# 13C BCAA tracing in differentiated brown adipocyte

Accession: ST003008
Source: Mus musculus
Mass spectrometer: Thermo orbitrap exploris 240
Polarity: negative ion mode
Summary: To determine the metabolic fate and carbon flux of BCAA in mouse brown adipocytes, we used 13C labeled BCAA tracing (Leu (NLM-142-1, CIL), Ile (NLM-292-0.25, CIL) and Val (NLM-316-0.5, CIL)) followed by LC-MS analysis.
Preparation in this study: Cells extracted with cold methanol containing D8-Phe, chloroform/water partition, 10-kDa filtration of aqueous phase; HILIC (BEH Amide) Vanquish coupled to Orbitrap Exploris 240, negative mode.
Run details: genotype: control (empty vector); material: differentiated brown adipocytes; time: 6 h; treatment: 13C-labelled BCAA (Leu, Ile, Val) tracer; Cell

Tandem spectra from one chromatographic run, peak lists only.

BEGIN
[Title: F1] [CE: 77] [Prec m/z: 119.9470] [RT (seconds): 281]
# mass I(rel)
44.919 10
45.994 30
61.988 999
79.958 32
119.947 39
END

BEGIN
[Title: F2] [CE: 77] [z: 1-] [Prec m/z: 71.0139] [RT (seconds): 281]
# mass I(rel)
41.003 172
43.019 69
48.771 37
49.181 36
54.442 39
55.927 35
61.585 32
71.014 999
END

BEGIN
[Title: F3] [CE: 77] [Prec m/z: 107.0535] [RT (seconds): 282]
# mass I(rel)
45.026 11
58.029 40
76.040 999
107.054 398
END

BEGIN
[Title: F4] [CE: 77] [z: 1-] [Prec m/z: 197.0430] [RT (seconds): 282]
# mass I(rel)
45.993 33
61.988 999
76.970 30
126.056 23
134.047 23
134.866 48
178.893 21
178.984 83
189.926 16
END

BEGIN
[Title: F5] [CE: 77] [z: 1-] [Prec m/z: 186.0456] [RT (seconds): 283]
# mass I(rel)
43.000 514
44.998 20
59.014 35
61.988 25
65.014 11
71.014 88
72.965 10
89.024 14
114.025 12
115.021 999
137.940 32
143.052 18
159.015 39
END

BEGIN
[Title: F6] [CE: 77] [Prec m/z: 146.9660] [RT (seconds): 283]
# mass I(rel)
45.993 34
61.988 999
146.966 15
END

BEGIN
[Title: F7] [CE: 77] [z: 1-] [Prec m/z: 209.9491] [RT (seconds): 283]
# mass I(rel)
61.988 999
78.959 25
152.996 21
209.949 271
END

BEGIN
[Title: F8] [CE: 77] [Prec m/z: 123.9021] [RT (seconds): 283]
# mass I(rel)
41.999 29
45.993 13
61.988 80
94.030 19
123.902 999
END

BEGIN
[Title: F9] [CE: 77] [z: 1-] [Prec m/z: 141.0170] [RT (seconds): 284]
# mass I(rel)
59.014 999
141.017 13
END

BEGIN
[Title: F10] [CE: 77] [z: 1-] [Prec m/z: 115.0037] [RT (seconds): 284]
# mass I(rel)
41.003 129
43.019 95
44.998 102
53.003 11
59.014 15
71.014 999
72.017 21
87.009 35
115.004 389
END

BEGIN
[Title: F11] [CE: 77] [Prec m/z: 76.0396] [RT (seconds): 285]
# mass I(rel)
41.304 27
47.661 24
54.486 27
58.029 47
60.536 28
70.516 24
76.040 999
END

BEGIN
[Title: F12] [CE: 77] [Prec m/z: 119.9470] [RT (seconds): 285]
# mass I(rel)
45.994 27
55.079 11
61.988 999
77.970 16
79.958 53
101.095 14
119.947 83
END
